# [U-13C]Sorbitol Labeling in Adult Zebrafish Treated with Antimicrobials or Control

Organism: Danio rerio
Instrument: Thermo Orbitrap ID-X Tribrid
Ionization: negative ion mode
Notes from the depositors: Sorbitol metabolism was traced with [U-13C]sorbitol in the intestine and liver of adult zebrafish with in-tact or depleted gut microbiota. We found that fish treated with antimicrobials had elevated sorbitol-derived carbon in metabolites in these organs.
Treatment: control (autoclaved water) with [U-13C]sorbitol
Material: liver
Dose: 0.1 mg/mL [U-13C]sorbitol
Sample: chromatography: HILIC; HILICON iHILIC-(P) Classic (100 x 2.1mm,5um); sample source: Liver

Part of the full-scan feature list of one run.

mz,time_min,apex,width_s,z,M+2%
243.011,16.97,3.0e3,5,-,-
125.900,16.98,3.9e4,7,-,-
112.052,16.98,4.7e3,7,-,-
114.936,16.99,4.7e4,48,-,-
120.038,16.99,1.9e4,8,-,-
155.002,17.03,9.7e4,67,1,-
174.947,17.04,3.8e3,2,-,-
174.968,17.04,3.2e3,6,-,-
174.952,17.05,1.4e4,4,-,-
256.961,17.05,4.0e3,5,-,-
78.959,17.07,2.6e4,6,-,-
161.046,17.07,3.1e3,4,-,-
76.970,17.11,3.7e3,9,-,-
125.900,17.12,4.1e4,4,1,-
174.952,17.12,1.3e4,4,-,-
88.004,17.12,5.6e3,5,-,-
147.030,17.12,3.1e3,4,-,-
118.993,17.13,1.4e4,41,-,-
173.423,17.14,3.0e3,13,-,-
117.020,17.15,4.4e3,2,-,-
125.900,17.16,3.6e4,4,-,-
121.031,17.16,6.3e3,8,-,-
78.959,17.17,2.7e4,3,-,-
119.037,17.20,1.4e4,30,-,-
141.020,17.20,1.0e4,71,-,-
272.926,17.21,3.7e3,4,-,-
94.981,17.22,3.9e4,5,-,-
78.959,17.22,2.8e4,2,-,-
117.020,17.22,3.9e3,4,-,-
120.038,17.23,1.9e4,7,1,-
112.999,17.23,9.8e3,51,-,-
102.056,17.23,3.2e3,27,-,-
78.959,17.27,2.7e4,4,-,-
115.040,17.29,7.3e3,27,-,-
125.900,17.30,3.8e4,5,-,-
143.107,17.30,3.3e3,8,-,-
248.975,17.31,3.3e3,6,-,-
78.959,17.32,2.4e4,5,-,-
120.038,17.32,1.9e4,5,-,-
88.041,17.32,4.7e3,4,-,-
147.030,17.37,3.6e3,34,-,-
68.996,17.39,5.0e4,48,-,-
78.959,17.39,2.7e4,4,-,-
202.026,17.43,3.5e3,6,-,-
101.061,17.43,3.2e3,8,-,-
114.936,17.47,4.8e4,25,-,-
125.900,17.47,3.0e4,3,-,-
78.959,17.48,2.8e4,7,-,-
99.008,17.49,3.1e3,4,-,-
174.952,17.50,1.5e4,10,-,-
82.041,17.51,3.4e3,8,-,-
196.976,17.52,4.6e3,13,-,-
243.011,17.52,4.0e3,8,-,-
196.977,17.52,3.1e3,10,-,-
174.966,17.53,3.4e3,15,-,-
130.060,17.53,3.1e3,4,-,-
73.029,17.55,2.8e4,102,-,-
111.020,17.55,3.4e3,11,-,-
88.041,17.56,3.3e3,6,-,-
68.996,17.58,4.2e4,3,-,-
120.038,17.59,1.7e4,7,-,-
125.900,17.60,4.3e4,9,-,-
130.087,17.60,2.2e4,61,-,-
121.031,17.60,6.0e3,5,-,-
78.959,17.61,3.0e4,5,-,-
174.952,17.64,1.2e4,4,-,-
118.993,17.67,1.6e4,18,-,-
123.902,17.69,1.0e5,40,-,-
120.038,17.69,1.8e4,6,-,-
156.001,17.69,3.2e3,21,-,-
88.004,17.69,3.0e3,7,-,-
121.031,17.70,6.0e3,7,-,-
78.959,17.71,2.5e4,2,-,-
125.900,17.73,3.7e4,6,1,-
130.060,17.73,3.6e3,13,-,-
243.011,17.76,3.4e3,8,-,-
320.062,17.82,2.8e4,9,-,-
78.959,17.82,2.5e4,7,-,-
119.037,17.83,1.3e4,83,-,-
141.020,17.83,1.0e4,62,-,-
302.052,17.83,4.6e3,12,-,-
156.950,17.83,3.6e3,73,-,-
174.952,17.85,1.3e4,5,-,-
147.030,17.85,3.7e3,19,-,-
121.032,17.86,5.2e3,6,-,-
120.038,17.89,1.9e4,10,-,-
82.041,17.89,3.0e3,6,-,-
125.900,17.90,3.1e4,5,-,-
174.952,17.91,1.5e4,6,-,-
125.900,17.93,3.9e4,10,-,-
120.038,17.93,2.0e4,13,-,-
121.031,17.93,8.0e3,14,-,-
78.959,17.95,2.3e4,2,-,-
116.035,17.95,3.1e3,12,-,-
114.936,17.96,5.0e4,10,1,-
125.900,17.97,3.8e4,2,-,-
121.031,17.97,7.5e3,12,-,-
111.020,17.97,3.1e3,3,-,-
78.959,17.98,2.3e4,5,-,-
78.959,17.99,1.5e4,3,-,-
174.952,18.00,1.4e4,4,-,-
125.900,18.01,3.4e4,3,-,-
173.424,18.03,3.0e3,18,-,-
94.981,18.04,4.1e4,8,-,-
125.900,18.04,4.0e4,6,-,-
68.996,18.05,4.1e4,2,-,-
78.959,18.05,3.1e4,3,-,-
141.020,18.07,8.5e3,28,-,-
82.041,18.08,6.1e3,102,-,-
114.936,18.11,4.7e4,11,-,-
78.959,18.11,2.5e4,3,-,-
120.038,18.11,2.0e4,4,-,-
112.999,18.12,9.9e3,30,-,-
118.993,18.13,1.8e4,26,-,-
174.952,18.13,1.4e4,8,-,-
125.900,18.14,3.2e4,2,-,-
88.041,18.15,3.4e3,2,-,-
78.959,18.17,2.7e4,4,-,-
174.952,18.17,1.5e4,4,-,-
180.030,18.17,5.6e3,192,-,-
78.959,18.20,2.3e4,3,-,-
125.900,18.21,4.0e4,7,-,-
120.038,18.21,1.4e4,5,-,-
68.996,18.22,4.9e4,20,-,-
270.103,18.23,3.2e3,7,-,-
112.999,18.24,1.1e4,9,-,-
121.031,18.25,7.0e3,8,-,-
82.041,18.25,4.0e3,5,-,-
173.423,18.26,3.0e3,24,-,-
174.952,18.27,1.5e4,4,-,-
125.900,18.29,3.7e4,6,-,-
78.959,18.29,2.7e4,8,-,-
201.026,18.31,4.3e3,6,-,-
106.041,18.32,6.4e3,7,-,-
121.031,18.35,7.9e3,7,-,-
248.975,18.35,3.2e3,9,-,-
174.952,18.36,1.1e4,5,-,-
87.009,18.37,1.3e4,119,-,-
111.020,18.37,3.6e3,5,-,-
125.900,18.38,4.1e4,8,-,-
68.996,18.38,3.8e4,4,-,-
78.959,18.38,2.3e4,5,-,-
174.952,18.41,1.2e4,4,-,-
83.025,18.42,2.7e4,124,-,-
141.020,18.44,8.1e3,14,-,-
124.041,18.44,3.1e3,7,-,-
94.981,18.48,4.2e4,2,-,-
75.009,18.48,5.1e3,6,-,-
120.038,18.49,2.1e4,5,-,-
201.027,18.49,4.2e3,10,-,-
174.952,18.50,1.2e4,11,-,-
151.043,18.50,3.2e3,4,-,-
99.008,18.51,3.5e3,2,-,-
125.900,18.53,3.9e4,6,-,-
238.885,18.53,3.6e3,4,-,-
78.959,18.54,2.3e4,7,-,-
458.820,18.55,3.5e3,14,-,-
120.038,18.56,1.7e4,6,1,-
240.895,18.57,5.0e3,13,-,-
88.041,18.57,3.9e3,4,-,-
125.900,18.58,3.3e4,4,-,-
414.856,18.59,8.2e3,13,-,-
436.838,18.59,6.8e3,13,-,-
125.900,18.61,4.1e4,6,-,-
260.873,18.62,1.0e4,13,-,-
238.898,18.62,7.6e3,10,-,-
121.031,18.62,7.3e3,24,-,-
156.949,18.62,3.5e3,25,-,-
111.020,18.62,3.4e3,4,-,-
238.899,18.63,5.7e3,6,-,-
68.996,18.64,4.3e4,2,-,-
174.952,18.65,1.4e4,4,-,-
158.925,18.65,3.4e3,10,-,-
238.885,18.67,3.4e3,5,-,-
121.031,18.69,6.9e3,10,-,-
174.951,18.69,6.3e3,11,-,-
125.900,18.70,3.8e4,8,-,-
173.423,18.71,3.2e3,24,-,-
99.007,18.72,4.7e3,2,-,-
88.041,18.73,3.9e3,5,-,-
120.038,18.74,1.8e4,2,1,5
141.021,18.75,5.0e3,5,-,-
78.959,18.77,2.2e4,5,-,-
129.056,18.77,3.6e3,7,-,-
118.993,18.78,1.9e4,34,-,-
78.959,18.81,2.3e4,2,-,-
125.900,18.86,3.7e4,5,-,-
99.007,18.86,4.9e3,3,-,-
272.926,18.87,3.8e3,6,-,-
94.981,18.91,3.5e4,4,-,-
88.041,18.93,4.5e3,4,-,-
125.900,18.94,3.3e4,5,-,-
78.959,18.94,2.4e4,5,-,-
112.999,18.94,1.1e4,13,-,-
130.060,18.94,3.2e3,3,-,-
147.030,18.95,3.4e3,41,-,-
174.952,18.97,1.3e4,5,-,-
283.266,18.99,3.4e3,5,-,-
103.040,19.01,3.5e4,4,-,-
125.900,19.03,3.8e4,5,-,-
121.031,19.03,7.7e3,11,-,-
201.026,19.03,5.7e3,7,-,-
141.020,19.05,1.3e4,8,-,-
180.031,19.05,3.5e3,6,-,-
121.031,19.07,8.5e3,13,-,-
78.959,19.10,2.4e4,13,-,-
99.007,19.10,3.3e3,5,-,-
88.040,19.12,6.9e3,83,-,-
106.041,19.18,3.6e3,5,-,-
125.900,19.20,3.3e4,6,1,-
99.007,19.22,4.0e3,7,-,-
151.043,19.25,3.6e3,5,-,-
68.996,19.26,5.0e4,13,-,-
114.936,19.27,5.8e4,77,-,-
112.052,19.27,5.6e3,2,-,-
147.030,19.30,3.4e3,5,-,-
141.020,19.31,9.5e3,8,-,-
117.020,19.31,6.1e3,7,-,-
174.991,19.31,4.6e3,11,-,-
120.038,19.35,2.1e4,5,-,-
121.031,19.35,8.1e3,10,-,-
78.959,19.37,2.6e4,2,-,-
174.951,19.38,5.6e3,13,-,-
99.007,19.38,4.3e3,4,-,-
78.959,19.39,2.4e4,3,-,-
174.952,19.41,1.3e4,10,-,-
112.999,19.41,1.0e4,3,-,-
120.038,19.42,2.0e4,9,-,-
121.031,19.44,6.8e3,4,-,-
